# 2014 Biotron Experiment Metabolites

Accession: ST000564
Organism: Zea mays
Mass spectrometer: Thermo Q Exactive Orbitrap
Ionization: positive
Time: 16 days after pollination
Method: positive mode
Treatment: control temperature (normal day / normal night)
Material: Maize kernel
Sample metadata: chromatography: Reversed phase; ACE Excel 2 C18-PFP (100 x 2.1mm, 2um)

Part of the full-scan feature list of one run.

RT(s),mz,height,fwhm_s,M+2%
486,281.1363,5.2e4,11,-
486,504.3381,4.9e4,4,-
487,70.0132,5.4e5,8,-
487,102.0083,2.9e5,9,-
487,245.0626,2.7e5,4,-
487,177.0552,2.2e5,5,-
487,83.5176,2.2e5,3,-
487,369.1177,1.8e5,5,-
487,200.9901,7.9e4,7,-
487,109.9916,5.7e4,5,-
487,193.1227,5.6e4,10,-
488,195.0656,1.4e5,6,-
488,334.0958,1.0e5,3,-
488,204.5526,7.0e4,3,-
488,391.1008,5.0e4,5,-
488,130.5337,6.6e4,13,-
489,263.5660,1.7e5,4,-
489,303.5730,1.3e5,4,-
489,114.0739,1.3e5,98,-
489,514.1316,9.3e4,4,-
489,282.5626,6.2e4,3,-
489,570.0927,5.6e4,5,-
490,267.0851,6.8e5,5,-
490,380.1345,4.8e5,5,-
490,284.0605,3.1e5,5,-
490,961.3076,3.0e5,3,24
490,609.2274,2.5e5,4,-
490,176.0706,2.4e5,6,-
490,554.1171,2.3e5,5,-
490,508.1203,1.9e5,4,-
490,277.0692,1.8e5,4,-
490,262.5457,1.8e5,6,-
490,284.0787,1.5e5,4,-
490,434.1450,1.4e5,4,-
490,469.1596,1.3e5,4,-
490,285.0574,1.1e5,4,-
490,303.5481,1.1e5,4,-
490,268.0852,1.0e5,6,-
490,560.1350,9.7e4,4,-
490,497.1277,8.3e4,4,-
490,515.2226,7.7e4,4,-
490,282.0617,7.6e4,4,-
490,504.1450,2.9e5,4,-
490,217.0502,1.7e5,6,-
490,354.1193,1.6e5,5,-
490,317.0499,1.1e5,6,-
490,192.0660,8.2e4,6,-
490,324.0620,7.0e4,4,-
490,991.3216,6.6e4,3,-
490,376.0999,5.9e4,4,-
491,500.1753,3.6e5,5,-
491,320.1133,2.3e5,9,-
491,277.5511,2.3e5,5,-
491,261.5764,1.9e5,5,-
491,298.0652,1.7e5,5,-
491,538.1326,8.6e4,5,-
491,118.0472,4.9e4,7,-
492,517.2023,5.8e5,5,-
492,83.5177,1.5e5,4,-
492,222.1101,6.0e4,7,-
492,169.0460,5.8e4,32,-
493,196.0602,2.8e5,4,-
493,178.0502,2.7e5,4,-
493,380.0964,2.3e5,4,-
493,423.1188,2.2e5,4,-
493,219.0474,2.2e5,4,-
493,355.1494,2.1e5,8,-
493,399.1268,9.9e4,4,-
493,520.3344,7.0e4,4,-
493,84.0583,7.0e4,6,-
493,357.0960,5.6e4,3,-
493,258.0645,4.9e4,4,-
493,237.5513,1.9e5,5,-
493,217.0383,1.7e5,7,-
493,221.5770,1.2e5,6,-
493,422.0763,1.2e5,5,-
493,438.1228,1.2e5,4,-
493,525.2896,1.0e5,4,-
493,149.0235,8.8e4,23,-
493,337.1158,7.2e4,4,-
493,265.1433,6.7e4,4,-
493,270.5683,6.6e4,6,-
494,127.1121,2.4e5,9,-
494,109.1022,1.8e5,10,-
494,239.5605,1.0e5,4,-
494,250.0791,7.1e4,6,-
495,73.5324,2.6e5,4,-
495,269.1729,1.8e5,9,-
495,123.0558,1.1e5,212,-
495,224.0552,1.0e5,5,-
495,376.0793,5.6e4,6,-
495,206.0210,1.0e5,153,-
495,242.0665,6.0e4,4,-
495,108.5372,5.7e4,8,-
495,211.1702,5.4e4,4,-
496,70.0132,6.0e5,16,-
496,83.5176,1.8e5,8,-
496,84.0580,5.5e4,4,-
496,109.0292,5.2e4,19,-
496,109.9963,5.1e4,11,-
